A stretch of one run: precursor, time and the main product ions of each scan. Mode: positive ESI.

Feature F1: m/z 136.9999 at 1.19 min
strong (>30%): 106.9987 116.0041 125.0099
medium (5-30%): 97.9572 97.9931 108.9481 117.8873 117.9608 119.9732 120.0004 121.9719 124.8507 125.8446 126.0032 127.0061 134.9389 135.0106 135.0502

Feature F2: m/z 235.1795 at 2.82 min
strong (>30%): 235.1795
medium (5-30%): 91.0622 135.0476 142.0166 151.0116 162.0312 163.0741 173.0668 190.0959 190.1535 209.9494 212.9885 218.9673 223.1130
weak (<5%): 107.9926 117.0009 125.0956 158.8546 183.9121 207.0547 209.0218 233.0682

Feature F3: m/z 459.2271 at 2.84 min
strong (>30%): 150.0900 356.6861 357.1870 370.6884 381.1764 459.2241
medium (5-30%): 151.0983 170.0961 243.1131 263.1278 295.1656 300.1644 344.1613 347.6783 363.1678 371.1862 381.2126 388.7003 420.1855 436.2245 445.2296 445.7250

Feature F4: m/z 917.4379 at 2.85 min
strong (>30%): 150.0892 215.1128 243.1113 243.1602 249.1495 295.1708 549.5007 566.9564 659.1509 667.0130 677.0798 677.9916 731.7869 741.3920 757.7944 812.8885 836.3892 856.2925 859.0555 903.4568 904.4366 917.4427

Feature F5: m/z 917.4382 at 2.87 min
strong (>30%): 120.0780 243.1139 244.1180 270.1591 420.1915 456.1518 530.9458 537.2707 557.8793 562.0948 731.4966 797.2346 835.3497 837.3816 903.4191 904.4149 904.5562 917.4386
medium (5-30%): 187.1193 268.1267 380.6692 838.4014

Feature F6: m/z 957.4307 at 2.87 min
strong (>30%): 957.4329
medium (5-30%): 487.1945 560.2622 569.1005 642.2794 660.3012 869.3831 913.3872 914.4122 941.4322
weak (<5%): 192.7672 236.0954 245.0945 403.1781 559.2812 591.2437 591.4228 681.3176 849.3640 870.3690 896.3201 940.3051

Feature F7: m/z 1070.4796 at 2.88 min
strong (>30%): 939.4132 1070.4833
medium (5-30%): 158.0929 309.1364 346.1803 364.1614 373.1650 409.2072 420.1749 452.0800 453.2742 487.1976 519.0568 818.4086 840.3851 874.4077 887.9140 940.4318 941.4062 973.3906 975.1115 1043.5012

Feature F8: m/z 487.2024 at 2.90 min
strong (>30%): 487.2011
medium (5-30%): 150.0896 295.1037 308.1255 317.1220
weak (<5%): 120.0814 134.0619 151.0951 197.0498 251.0852 266.0980 267.0909 273.0981 286.1003 309.0951 340.1136 342.1144 359.0969 374.1074 438.1929 475.1169 477.2451

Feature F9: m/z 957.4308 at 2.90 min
strong (>30%): 957.4336
weak (<5%): 193.1126 308.1243 478.6924 487.2024 487.7067 517.9822 572.6001 660.2970 782.2105 840.3548 858.3409 869.3853 870.3716 895.3901 913.4046 914.4089 915.4089 929.4719 940.4290 945.4472 954.4105

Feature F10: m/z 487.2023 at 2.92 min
strong (>30%): 487.2016
medium (5-30%): 150.0901
weak (<5%): 151.0944 259.0534 292.0595 304.0737 308.1239 309.1231 317.1274 340.1203 371.1603 389.2109 395.4617 397.1298 401.4929 436.1827 449.1475 449.1986 478.1949 480.2020 483.9209 485.2486

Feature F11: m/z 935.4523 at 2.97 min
strong (>30%): 917.4417 918.4448
medium (5-30%): 150.0911 187.1223 215.1157 243.1128 295.1677 381.1748 420.1895 919.4517
weak (<5%): 120.0790 151.0957 167.0800 244.1149 296.1678 298.1539 326.1502 421.1956 503.2292 537.2695 804.3902 920.4467

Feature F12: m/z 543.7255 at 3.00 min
strong (>30%): 543.7250
medium (5-30%): 150.0921 248.0887 251.0822 257.0898 258.0751 308.1292 335.0941 380.1490 457.2024 469.6998 475.1622 478.1957 478.6889 479.2182 487.2108 490.7110 506.6570 507.5265 519.6283 540.6912 541.2473

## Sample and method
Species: Cyanobacteria
Instrument: maXis
Preparation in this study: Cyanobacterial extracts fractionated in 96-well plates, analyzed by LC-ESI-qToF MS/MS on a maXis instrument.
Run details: method: LC-ESI-qToF MS/MS, maXis
Title: Cyanobacteria
